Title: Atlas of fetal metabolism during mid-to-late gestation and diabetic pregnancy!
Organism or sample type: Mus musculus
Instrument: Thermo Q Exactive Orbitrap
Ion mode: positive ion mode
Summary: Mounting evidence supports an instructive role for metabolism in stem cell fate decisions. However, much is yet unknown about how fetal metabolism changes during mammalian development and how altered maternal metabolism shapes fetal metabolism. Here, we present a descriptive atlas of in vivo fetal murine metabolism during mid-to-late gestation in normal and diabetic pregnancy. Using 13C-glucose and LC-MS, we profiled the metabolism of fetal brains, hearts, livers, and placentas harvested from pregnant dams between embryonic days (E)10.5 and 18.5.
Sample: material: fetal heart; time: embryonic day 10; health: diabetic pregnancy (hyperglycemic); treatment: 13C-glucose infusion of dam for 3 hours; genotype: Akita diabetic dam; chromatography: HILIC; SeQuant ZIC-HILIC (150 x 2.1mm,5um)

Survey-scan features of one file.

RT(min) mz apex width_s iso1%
6.82 183.0405 3.0e4 29 -
6.82 435.0803 2.8e4 13 -
6.82 191.1110 2.6e4 32 -
6.82 242.1241 2.5e4 13 -
6.82 176.1285 2.5e4 13 -
6.82 272.1346 2.5e4 23 -
6.82 324.0865 2.4e4 23 -
6.82 380.1126 2.3e4 16 -
6.82 390.1339 2.3e4 26 -
6.82 186.1242 1.9e4 45 -
6.82 187.1083 1.9e4 29 -
6.82 345.1887 1.9e4 13 -
6.82 174.1130 1.6e4 23 -
6.82 236.1134 1.5e4 26 -
6.87 165.0763 2.7e5 19 13
6.87 304.0871 2.5e5 16 -
6.87 148.0972 2.3e5 22 -
6.87 313.9839 2.0e5 16 -
6.87 206.1337 1.7e5 19 -
6.87 322.1073 1.6e5 19 -
6.87 186.0970 1.4e5 19 -
6.87 147.0656 1.3e5 19 -
6.87 212.1788 1.2e5 16 -
6.87 413.0981 1.1e5 23 -
6.87 129.0551 9.8e4 19 -
6.87 574.0959 9.6e4 22 -
6.87 201.0165 8.4e4 13 -
6.87 226.1095 7.2e4 19 -
6.87 157.0500 7.1e4 13 -
6.87 380.0973 6.1e4 19 -
6.87 303.0908 6.1e4 16 -
6.87 111.0448 5.6e4 13 -
6.87 188.1037 5.3e4 16 -
6.87 312.9874 4.9e4 13 -
6.87 203.1235 4.9e4 16 -
6.87 196.0819 4.7e4 19 -
6.87 268.1033 4.7e4 16 -
6.87 212.0790 4.5e4 32 -
6.87 552.0617 4.4e4 13 -
6.87 228.1235 4.3e4 55 -
